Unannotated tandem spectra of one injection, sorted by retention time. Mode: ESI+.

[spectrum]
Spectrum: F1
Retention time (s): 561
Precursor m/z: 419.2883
m/e	relative abundance
137.064	1862
137.096	1826
151.083	1525
185.138	1437
225.083	1578
239.098	2394
240.101	1986
275.217	1772
417.276	4592
419.290	10000

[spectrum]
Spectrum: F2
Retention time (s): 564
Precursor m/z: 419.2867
m/e	relative abundance
110.070	961
162.986	881
185.016	904
193.109	1436
223.086	881
321.153	1085
359.261	1130
360.268	1017
417.266	2000
419.285	10000

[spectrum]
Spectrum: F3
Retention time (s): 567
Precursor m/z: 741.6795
m/e	relative abundance
109.103	4912
123.120	7886
135.121	6621
137.136	9805
149.137	10000
177.166	8154
191.182	5688
245.235	6328
419.287	6138
633.610	6992

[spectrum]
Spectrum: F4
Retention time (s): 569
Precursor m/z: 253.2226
m/e	relative abundance
175.083	1063
181.085	1923
182.091	1240
188.091	3508
189.097	3701
195.098	1613
196.106	10000
203.112	2445
205.110	2727
226.116	1904

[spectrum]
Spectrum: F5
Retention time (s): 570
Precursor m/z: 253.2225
m/e	relative abundance
181.080	3367
188.088	4121
189.094	6816
195.100	2466
196.105	10000
197.112	1470
203.114	2369
205.110	1770
208.098	2253
226.115	1538

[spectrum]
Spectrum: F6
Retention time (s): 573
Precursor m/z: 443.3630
m/e	relative abundance
95.091	2396
107.091	1377
109.104	2827
133.105	2354
155.013	1923
165.095	10000
177.097	1621
205.128	3442
327.197	1693
443.362	1606

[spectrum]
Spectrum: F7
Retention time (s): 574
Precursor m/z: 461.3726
m/e	relative abundance
109.106	2100
139.054	6108
149.103	2369
149.137	1772
165.097	10000
175.116	2563
199.111	1888
203.111	4895
309.177	1792
459.331	6646

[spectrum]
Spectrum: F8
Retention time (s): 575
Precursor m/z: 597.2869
m/e	relative abundance
297.133	3586
299.148	2229
312.160	2443
325.220	2544
523.238	3958
567.238	6987
568.240	4285
582.260	3215
583.268	3372
597.285	10000

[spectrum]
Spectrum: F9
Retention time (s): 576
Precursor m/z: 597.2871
m/e	relative abundance
293.212	2378
297.134	4370
311.142	2991
325.222	3357
355.227	2832
553.293	2534
567.236	9736
568.243	4773
582.264	4336
597.286	10000

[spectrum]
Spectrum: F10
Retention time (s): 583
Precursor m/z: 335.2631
m/e	relative abundance
117.073	5049
133.102	1943
137.066	2229
145.068	10000
146.072	1523
162.070	2438
177.095	6323
177.123	1791
178.097	2076
241.282	1904

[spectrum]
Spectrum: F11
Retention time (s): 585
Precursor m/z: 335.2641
m/e	relative abundance
115.058	1204
117.073	2576
137.063	1216
145.067	10000
146.074	1243
162.072	1841
163.078	748
175.081	761
177.096	5908
178.100	716

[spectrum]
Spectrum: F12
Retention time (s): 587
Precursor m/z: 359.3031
m/e	relative abundance
107.089	5234
109.105	6050
121.105	6802
135.084	3521
135.121	9087
147.120	3481
149.136	10000
163.152	6772
177.169	2957
359.302	5166

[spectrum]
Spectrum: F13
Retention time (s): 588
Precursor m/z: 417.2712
m/e	relative abundance
119.090	846
135.120	988
147.115	814
187.156	983
229.203	787
339.232	825
341.289	872
357.251	1125
359.311	809
417.272	10000

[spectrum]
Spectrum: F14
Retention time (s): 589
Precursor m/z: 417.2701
m/e	relative abundance
135.123	1423
147.121	1355
161.137	1335
245.233	1355
315.236	2388
324.288	2485
341.292	1647
357.243	2476
415.257	1842
417.268	10000

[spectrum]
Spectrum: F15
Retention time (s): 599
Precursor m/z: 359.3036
m/e	relative abundance
95.089	3086
107.089	5317
109.105	3467
121.105	6201
133.105	3970
135.121	10000
147.120	3127
149.136	8242
163.152	5942
359.302	4705

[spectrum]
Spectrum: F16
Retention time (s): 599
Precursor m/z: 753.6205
m/e	relative abundance
135.120	1093
149.136	1632
163.152	1256
195.143	1348
209.158	1033
263.206	1077
323.280	1436
341.292	1760
359.303	10000
360.306	2766

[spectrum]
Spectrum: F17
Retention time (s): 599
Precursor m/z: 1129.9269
m/e	relative abundance
149.136	387
169.127	402
195.143	361
209.159	412
249.189	453
323.281	645
341.292	1646
342.295	376
359.303	10000
360.306	2783

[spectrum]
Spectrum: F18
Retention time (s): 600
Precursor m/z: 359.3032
m/e	relative abundance
95.089	2712
107.089	5098
109.105	4836
121.105	6602
133.105	3181
135.121	10000
149.136	8477
163.152	4153
195.142	2529
359.302	4631

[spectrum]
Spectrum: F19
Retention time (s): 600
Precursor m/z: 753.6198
m/e	relative abundance
135.120	1146
149.136	1606
163.152	1172
177.169	1129
195.142	1497
209.159	1069
323.281	1299
341.292	1964
359.303	10000
360.305	2788

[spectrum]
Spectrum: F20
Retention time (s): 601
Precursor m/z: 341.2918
m/e	relative abundance
119.088	8623
133.104	6748
135.121	4922
149.136	8057
159.121	5645
161.136	4875
187.152	5601
213.167	7383
275.161	4380
323.280	10000

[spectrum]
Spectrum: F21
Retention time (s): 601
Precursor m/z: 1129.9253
m/e	relative abundance
163.151	447
169.126	413
195.142	490
209.158	406
249.190	460
323.280	671
341.292	1804
342.294	486
359.303	10000
360.305	2778

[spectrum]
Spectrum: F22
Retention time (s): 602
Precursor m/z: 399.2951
m/e	relative abundance
107.088	5454
121.105	5835
135.121	10000
149.135	8818
163.152	4065
175.151	3726
177.167	4336
263.206	3740
323.282	7798
359.301	6602

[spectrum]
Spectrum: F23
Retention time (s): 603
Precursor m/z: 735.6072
m/e	relative abundance
163.153	1797
171.116	1345
195.144	1752
209.157	1522
249.197	1310
323.279	1982
341.290	2734
359.234	1487
359.301	10000
360.305	3125

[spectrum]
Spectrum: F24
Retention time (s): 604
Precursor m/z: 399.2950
m/e	relative abundance
107.089	4858
109.105	3494
135.121	7261
149.136	8770
161.135	4575
163.152	6060
189.168	3728
213.167	5327
323.280	10000
359.304	7036

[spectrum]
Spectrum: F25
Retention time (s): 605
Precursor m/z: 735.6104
m/e	relative abundance
135.117	1399
137.136	1992
163.152	1761
177.168	1576
223.171	2095
245.232	1307
263.207	1584
341.295	1530
359.302	10000
360.304	3401

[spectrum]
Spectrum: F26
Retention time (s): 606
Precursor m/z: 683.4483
m/e	relative abundance
239.135	1522
257.149	1356
257.241	937
258.148	1385
275.157	2693
353.184	1034
391.255	1024
457.328	1171
681.500	985
683.450	10000

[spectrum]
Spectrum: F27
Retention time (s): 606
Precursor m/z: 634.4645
m/e	relative abundance
165.098	3347
193.126	2177
247.213	2156
291.241	4414
307.231	10000
308.235	4805
319.233	2896
320.235	2197
359.297	2156
363.223	2361

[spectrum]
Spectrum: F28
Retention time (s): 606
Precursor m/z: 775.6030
m/e	relative abundance
133.088	514
173.083	476
346.248	490
359.305	519
399.296	10000
400.298	2228
401.301	595
417.299	471
772.505	1009
773.509	690

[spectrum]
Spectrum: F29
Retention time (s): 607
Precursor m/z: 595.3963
m/e	relative abundance
137.133	599
162.092	573
301.147	2717
302.148	621
307.238	883
317.214	765
319.231	6631
320.237	1482
567.233	556
595.395	10000

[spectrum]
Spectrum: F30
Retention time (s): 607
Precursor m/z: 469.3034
m/e	relative abundance
98.987	4319
121.104	1123
139.111	1036
151.080	1036
155.014	10000
173.027	1968
217.171	768
239.129	768
264.184	797
328.181	806

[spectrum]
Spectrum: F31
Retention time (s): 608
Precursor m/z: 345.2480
m/e	relative abundance
103.056	1165
103.961	1783
120.084	10000
131.055	1530
137.062	1771
139.065	1323
164.109	1238
166.090	2185
275.158	1262
345.245	1348

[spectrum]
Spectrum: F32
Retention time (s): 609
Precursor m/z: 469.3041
m/e	relative abundance
98.987	2576
140.068	522
155.014	10000
156.015	657
173.027	1157
224.018	473
229.054	467
321.285	598
422.285	483
449.236	511

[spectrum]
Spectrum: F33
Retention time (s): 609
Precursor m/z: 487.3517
m/e	relative abundance
121.067	1241
151.113	1166
159.120	1102
176.991	984
313.282	1241
323.280	856
357.195	974
472.402	920
485.329	1123
487.354	10000

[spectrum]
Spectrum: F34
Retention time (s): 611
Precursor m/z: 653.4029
m/e	relative abundance
155.013	1172
319.234	887
345.249	1456
351.255	3318
375.254	1093
415.255	934
433.274	1488
451.281	2194
650.463	1196
653.400	10000

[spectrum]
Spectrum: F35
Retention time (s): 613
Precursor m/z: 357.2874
m/e	relative abundance
107.088	4583
109.104	8960
135.121	10000
147.120	5000
149.136	6230
161.138	5605
163.152	6631
187.156	5938
195.144	7866
203.186	5835

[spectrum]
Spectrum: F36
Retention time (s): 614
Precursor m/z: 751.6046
m/e	relative abundance
135.121	716
161.137	1091
229.162	593
339.276	3367
340.278	712
357.287	10000
358.289	2817
359.301	1560
375.298	1638
376.301	1165

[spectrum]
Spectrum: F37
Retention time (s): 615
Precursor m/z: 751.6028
m/e	relative abundance
149.136	764
161.137	1177
339.275	3289
340.281	1014
341.289	1019
357.287	10000
358.291	2996
359.300	3096
375.296	2339
376.301	1141

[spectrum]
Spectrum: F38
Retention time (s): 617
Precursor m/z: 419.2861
m/e	relative abundance
119.091	1245
123.125	1342
135.126	1331
162.141	1770
339.226	1696
357.240	1577
357.285	1245
359.259	1234
417.268	1974
419.283	10000

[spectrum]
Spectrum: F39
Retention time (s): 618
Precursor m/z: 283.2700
m/e	relative abundance
93.073	3101
95.088	4207
107.089	8164
121.104	5747
135.121	10000
139.116	3455
149.136	8174
153.132	3044
163.152	4319
177.168	4133

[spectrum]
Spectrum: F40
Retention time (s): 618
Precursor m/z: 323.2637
m/e	relative abundance
95.089	6304
109.105	4377
135.120	7290
149.135	6611
153.130	3833
163.151	8721
181.162	4565
247.246	10000
265.258	6167
323.262	7954

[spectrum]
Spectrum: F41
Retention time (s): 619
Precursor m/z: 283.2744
m/e	relative abundance
93.074	3093
95.089	4011
97.068	3057
107.089	8018
121.105	7783
135.121	10000
139.116	4211
149.136	7295
163.152	4253
177.169	3335

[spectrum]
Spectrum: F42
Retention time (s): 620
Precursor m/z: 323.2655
m/e	relative abundance
107.089	3540
121.105	6309
135.119	10000
149.136	6929
153.132	4910
163.153	4431
181.163	3718
247.246	6831
265.261	3977
323.262	5581

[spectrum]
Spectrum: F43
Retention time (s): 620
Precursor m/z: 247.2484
m/e	relative abundance
93.076	3396
95.090	3311
105.072	5581
107.088	6758
121.105	10000
123.120	3245
135.123	4941
149.136	5044
177.166	3176
247.248	3411

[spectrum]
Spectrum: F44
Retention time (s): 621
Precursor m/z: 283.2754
m/e	relative abundance
93.074	3406
95.089	3762
97.069	2869
107.089	8027
109.105	3755
121.105	6646
135.121	10000
139.116	3123
149.137	7373
163.152	3826

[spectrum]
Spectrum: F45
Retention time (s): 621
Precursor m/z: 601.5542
m/e	relative abundance
135.121	2001
139.116	1824
149.137	1973
153.132	2003
163.152	1783
247.249	8218
265.261	10000
266.263	2107
283.272	8701
284.274	2382

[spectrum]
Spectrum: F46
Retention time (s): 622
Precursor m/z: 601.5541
m/e	relative abundance
135.121	1759
149.137	1930
153.132	1707
163.152	1671
167.147	1606
247.249	7095
265.260	10000
266.262	1886
283.272	9097
284.274	2083

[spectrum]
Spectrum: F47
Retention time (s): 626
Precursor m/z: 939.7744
m/e	relative abundance
339.228	2279
340.233	376
357.240	3503
358.242	746
375.249	1489
376.252	341
639.502	10000
640.506	3813
641.506	1014
642.505	173

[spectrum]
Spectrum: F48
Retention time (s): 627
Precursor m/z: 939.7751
m/e	relative abundance
339.228	2156
340.230	394
357.240	3525
358.243	815
375.251	1533
376.253	252
639.503	10000
640.506	3899
641.507	884
642.507	174

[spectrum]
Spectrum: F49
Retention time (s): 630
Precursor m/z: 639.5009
m/e	relative abundance
321.216	1317
323.263	1841
337.279	3125
339.227	9463
340.232	2498
343.230	1102
357.237	10000
358.243	2023
375.250	4985
639.501	3604

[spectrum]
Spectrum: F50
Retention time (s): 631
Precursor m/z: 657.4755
m/e	relative abundance
199.031	1801
299.121	3391
336.184	4167
337.189	10000
338.190	2455
339.191	3491
355.199	9727
356.203	2468
357.198	2090
359.263	5103

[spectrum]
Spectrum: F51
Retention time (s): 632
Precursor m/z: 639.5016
m/e	relative abundance
321.213	2666
323.263	1797
337.277	3633
339.228	9604
340.232	2632
343.227	2262
357.238	10000
358.241	2240
375.248	3953
639.498	2067

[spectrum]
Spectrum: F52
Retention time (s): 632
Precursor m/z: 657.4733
m/e	relative abundance
271.090	2368
299.122	2489
336.182	4036
337.188	8633
338.193	2224
339.189	4197
354.194	2106
355.199	10000
356.202	2832
359.262	4436

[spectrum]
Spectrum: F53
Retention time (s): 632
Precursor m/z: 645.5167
m/e	relative abundance
135.121	537
321.245	1137
323.259	574
343.154	493
343.228	3481
344.233	929
345.244	10000
346.246	2175
351.259	600
361.232	453

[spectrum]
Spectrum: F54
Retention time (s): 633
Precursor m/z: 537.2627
m/e	relative abundance
405.213	111
419.232	153
420.236	87
463.225	103
464.230	156
465.237	109
477.238	174
478.247	1049
479.247	371
537.262	10000

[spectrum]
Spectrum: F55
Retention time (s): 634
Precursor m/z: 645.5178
m/e	relative abundance
175.148	591
288.288	961
306.292	708
321.252	861
323.300	1131
324.303	889
343.231	2059
344.233	953
345.245	10000
346.248	2800

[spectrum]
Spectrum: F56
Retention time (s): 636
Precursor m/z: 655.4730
m/e	relative abundance
299.121	2178
336.183	8081
337.190	9487
338.190	2133
339.191	3557
352.261	1792
354.199	2482
355.201	10000
356.205	2898
357.202	2236

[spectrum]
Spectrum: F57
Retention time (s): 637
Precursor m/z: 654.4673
m/e	relative abundance
299.123	1851
336.183	7104
337.190	8589
338.191	2686
339.189	3015
351.258	4612
352.260	1570
354.198	2539
355.201	10000
356.202	2703

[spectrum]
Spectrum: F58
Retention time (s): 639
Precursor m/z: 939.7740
m/e	relative abundance
343.230	10000
344.232	1702
355.224	2262
357.239	1367
635.471	1210
636.471	1394
637.484	4514
638.489	2317
639.500	3269
640.503	1342

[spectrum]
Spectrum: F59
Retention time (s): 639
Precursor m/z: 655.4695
m/e	relative abundance
215.062	3738
271.089	3682
336.183	4148
337.188	3652
353.184	3848
355.191	6523
371.197	10000
372.200	4226
373.196	9258
375.193	3201

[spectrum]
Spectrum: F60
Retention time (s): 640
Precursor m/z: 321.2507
m/e	relative abundance
107.088	671
121.104	595
133.107	728
135.123	648
163.152	966
189.175	671
201.167	1093
269.229	590
287.242	688
321.248	10000

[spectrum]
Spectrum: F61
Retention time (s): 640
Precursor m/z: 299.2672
m/e	relative abundance
95.089	3381
107.090	3796
109.105	4302
119.089	2028
123.120	4265
133.105	2688
141.131	10000
147.120	3237
161.136	2036
169.162	2388

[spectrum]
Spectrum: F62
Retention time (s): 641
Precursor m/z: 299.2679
m/e	relative abundance
95.089	5244
105.073	2803
107.089	4685
109.104	5693
119.089	3098
123.121	6133
133.104	3730
141.131	10000
147.121	3608
245.232	2644

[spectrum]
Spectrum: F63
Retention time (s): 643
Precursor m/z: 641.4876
m/e	relative abundance
141.130	847
253.258	804
281.254	1035
299.264	2688
300.269	587
321.243	797
323.302	424
343.230	10000
344.233	1947
345.246	562

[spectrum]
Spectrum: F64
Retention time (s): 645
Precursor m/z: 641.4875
m/e	relative abundance
245.229	464
253.261	592
263.242	898
281.253	797
287.279	592
299.264	2446
300.263	464
343.229	10000
344.233	2517
345.237	697

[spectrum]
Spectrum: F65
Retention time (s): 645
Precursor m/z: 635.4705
m/e	relative abundance
281.256	925
299.266	1170
321.248	4873
337.217	6455
355.222	10000
356.228	1903
373.234	5557
374.238	1298
633.435	1100
635.469	2986

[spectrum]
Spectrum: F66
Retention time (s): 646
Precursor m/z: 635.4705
m/e	relative abundance
299.265	1561
321.247	4944
335.128	1049
337.216	7554
337.279	1471
338.219	2146
355.223	10000
356.226	3123
373.230	3816
635.466	2864

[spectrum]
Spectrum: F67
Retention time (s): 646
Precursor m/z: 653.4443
m/e	relative abundance
215.063	3125
271.090	1969
352.179	2488
353.185	3457
355.185	3162
371.196	10000
372.199	2512
373.197	5537
374.200	1882
375.192	2076

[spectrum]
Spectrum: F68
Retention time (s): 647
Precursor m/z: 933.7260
m/e	relative abundance
337.212	767
338.216	177
355.224	2217
356.226	523
373.234	1274
374.239	252
635.470	10000
636.472	3860
637.475	875
638.478	208

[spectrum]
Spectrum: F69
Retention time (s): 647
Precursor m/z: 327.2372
m/e	relative abundance
95.093	1052
100.116	686
106.067	677
107.023	677
159.101	570
164.040	597
169.109	570
189.178	695
291.873	624
327.235	10000

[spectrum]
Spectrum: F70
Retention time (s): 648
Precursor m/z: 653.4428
m/e	relative abundance
215.061	2839
271.090	2335
353.183	4175
355.185	2257
371.195	10000
372.199	2186
373.197	4849
374.200	1768
375.192	2415
653.440	1746

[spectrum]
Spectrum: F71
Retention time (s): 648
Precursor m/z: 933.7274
m/e	relative abundance
337.212	1125
338.216	278
343.229	256
355.223	2664
356.229	460
373.234	1068
374.243	169
635.469	10000
636.472	4141
637.473	1072

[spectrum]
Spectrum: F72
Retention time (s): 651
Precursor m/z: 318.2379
m/e	relative abundance
95.088	3833
107.090	2861
109.104	4802
133.103	3308
141.130	10000
147.119	2847
245.229	5210
253.257	3752
281.253	4343
299.266	2808

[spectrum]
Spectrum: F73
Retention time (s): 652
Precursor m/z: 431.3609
m/e	relative abundance
151.079	10000
152.082	1346
165.092	1060
175.115	713
177.093	676
191.111	533
217.126	606
221.123	716
231.143	578
431.359	654

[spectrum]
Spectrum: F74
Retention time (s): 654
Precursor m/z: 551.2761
m/e	relative abundance
449.239	451
450.248	408
451.259	539
495.285	1030
496.291	468
523.281	4741
524.283	1571
525.290	565
536.250	559
551.276	10000

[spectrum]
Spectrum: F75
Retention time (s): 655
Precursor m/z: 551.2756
m/e	relative abundance
423.265	651
450.249	448
451.254	704
463.225	516
495.284	1328
508.256	595
523.281	3621
524.283	1787
536.248	609
551.277	10000

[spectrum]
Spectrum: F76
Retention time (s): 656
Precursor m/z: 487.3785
m/e	relative abundance
123.120	1521
337.213	4933
338.213	1572
355.224	10000
356.223	1589
373.233	4097
374.241	1789
484.371	2759
485.333	1572
485.377	1856

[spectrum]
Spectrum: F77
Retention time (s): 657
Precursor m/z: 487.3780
m/e	relative abundance
188.069	955
233.192	1017
335.228	1156
337.210	2350
338.229	1181
352.178	955
355.223	6104
373.234	2751
485.364	1885
487.371	10000

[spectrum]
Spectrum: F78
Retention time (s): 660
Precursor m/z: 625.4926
m/e	relative abundance
95.089	514
233.113	530
321.244	5176
322.251	1299
323.258	1092
327.235	10000
328.235	2209
329.248	1415
622.041	1277
623.389	811

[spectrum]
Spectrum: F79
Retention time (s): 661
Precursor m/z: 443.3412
m/e	relative abundance
157.035	1584
165.093	2235
169.027	1348
199.111	1268
203.219	1332
235.255	1204
248.099	1220
357.240	1902
373.232	1332
443.342	10000

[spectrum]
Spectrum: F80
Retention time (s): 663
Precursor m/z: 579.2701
m/e	relative abundance
489.270	726
506.241	518
507.281	314
517.267	301
535.279	10000
535.355	388
536.283	3694
537.293	1819
538.290	298
579.268	298

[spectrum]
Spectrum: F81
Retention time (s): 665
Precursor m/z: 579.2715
m/e	relative abundance
434.217	780
447.230	504
462.242	482
506.245	493
535.279	10000
535.360	512
536.282	5005
537.293	3455
538.292	454
576.418	376

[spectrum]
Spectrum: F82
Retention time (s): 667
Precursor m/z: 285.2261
m/e	relative abundance
93.070	1250
105.080	1558
121.105	1830
149.135	2029
155.090	1305
169.132	1449
171.118	2010
173.139	1775
207.122	1431
285.226	10000

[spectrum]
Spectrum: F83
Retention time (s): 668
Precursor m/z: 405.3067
m/e	relative abundance
123.082	728
150.077	564
151.079	10000
152.081	1302
169.030	590
175.116	585
177.095	698
191.110	2698
205.125	1154
387.288	785

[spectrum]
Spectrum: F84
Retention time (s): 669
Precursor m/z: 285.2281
m/e	relative abundance
133.108	2515
169.098	2634
201.128	2712
208.102	2317
210.122	2952
216.120	2257
223.126	2495
244.134	2673
253.133	2673
285.229	10000

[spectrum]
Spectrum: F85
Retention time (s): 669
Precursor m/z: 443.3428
m/e	relative abundance
124.075	1149
133.108	1454
165.094	1472
175.152	1472
186.132	1203
297.225	1598
317.299	1239
329.244	1274
377.044	1705
443.344	10000

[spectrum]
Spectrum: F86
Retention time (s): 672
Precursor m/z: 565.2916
m/e	relative abundance
83.935	609
184.030	600
303.190	781
339.296	592
447.252	633
461.288	641
492.235	839
506.279	888
537.258	732
565.289	10000

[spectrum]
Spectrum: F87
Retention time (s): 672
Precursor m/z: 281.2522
m/e	relative abundance
149.026	6865
201.097	2334
202.102	2483
208.105	3989
209.112	4912
215.111	3379
216.116	7207
223.126	6621
230.135	4790
253.137	10000

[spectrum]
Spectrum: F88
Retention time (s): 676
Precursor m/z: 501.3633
m/e	relative abundance
140.894	981
145.106	1202
166.908	770
248.062	833
273.182	3132
279.170	759
326.173	897
337.130	960
498.379	770
501.364	10000

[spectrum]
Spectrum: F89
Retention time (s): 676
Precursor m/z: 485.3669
m/e	relative abundance
95.085	861
133.108	815
168.112	905
173.129	849
202.073	804
213.138	749
374.371	726
407.164	872
483.362	1196
485.368	10000

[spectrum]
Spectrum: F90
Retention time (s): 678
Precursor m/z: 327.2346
m/e	relative abundance
150.139	1138
151.149	1032
157.068	1032
159.103	1108
198.102	1138
267.168	1881
303.192	2549
325.186	1427
325.220	2277
327.234	10000

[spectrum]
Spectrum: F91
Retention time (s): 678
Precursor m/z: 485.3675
m/e	relative abundance
97.033	874
151.112	800
196.152	853
215.096	864
257.007	821
316.198	895
327.236	917
412.339	800
483.408	1109
485.368	10000

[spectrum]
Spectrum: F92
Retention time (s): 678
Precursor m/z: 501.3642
m/e	relative abundance
123.085	835
171.123	791
198.175	813
207.176	824
273.182	2649
274.190	824
279.168	1077
413.118	747
479.267	978
501.363	10000

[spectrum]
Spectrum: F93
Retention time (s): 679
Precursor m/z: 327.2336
m/e	relative abundance
107.088	2229
123.085	1438
133.103	1459
213.129	1854
267.171	2020
285.179	1896
303.185	5356
304.204	1583
325.216	1937
327.234	10000

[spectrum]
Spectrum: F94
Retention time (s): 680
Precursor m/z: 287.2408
m/e	relative abundance
107.054	2422
107.085	3540
147.119	2878
161.098	4016
173.135	2484
175.114	2401
217.166	2361
227.185	2546
285.225	10000
287.240	5029

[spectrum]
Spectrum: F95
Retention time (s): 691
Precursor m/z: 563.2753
m/e	relative abundance
293.187	342
308.152	218
329.204	208
431.240	206
491.249	319
503.260	237
504.261	1011
505.256	414
561.406	334
563.274	10000

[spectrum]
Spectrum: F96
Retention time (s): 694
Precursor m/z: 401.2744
m/e	relative abundance
95.087	1025
108.965	639
111.096	595
113.060	1094
120.084	1567
137.096	595
213.177	639
252.127	779
299.244	1349
401.273	10000

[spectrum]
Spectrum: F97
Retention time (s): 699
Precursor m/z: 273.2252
m/e	relative abundance
143.080	1859
145.106	2510
155.089	2435
159.122	2844
171.121	1989
173.102	1970
201.166	2583
202.170	1599
258.204	1729
273.225	10000

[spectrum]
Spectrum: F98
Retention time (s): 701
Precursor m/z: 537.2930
m/e	relative abundance
422.255	430
437.276	640
463.247	450
509.298	3477
509.357	389
510.300	978
521.261	574
522.270	525
523.270	568
537.295	10000

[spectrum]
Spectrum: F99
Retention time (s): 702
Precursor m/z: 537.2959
m/e	relative abundance
436.269	470
437.279	1273
464.261	421
465.306	338
508.255	442
509.302	3242
510.305	1472
522.275	542
523.272	347
537.297	10000

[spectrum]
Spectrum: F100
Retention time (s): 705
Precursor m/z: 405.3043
m/e	relative abundance
110.109	1028
133.930	1042
137.142	1069
145.916	1069
219.255	1014
228.045	1000
235.114	1125
252.130	2236
282.140	1348
405.303	10000

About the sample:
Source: Homo sapiens
Mass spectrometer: maXis
Study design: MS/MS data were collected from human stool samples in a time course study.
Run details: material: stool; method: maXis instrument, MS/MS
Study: Human Stool Study from Human Stool
Accession: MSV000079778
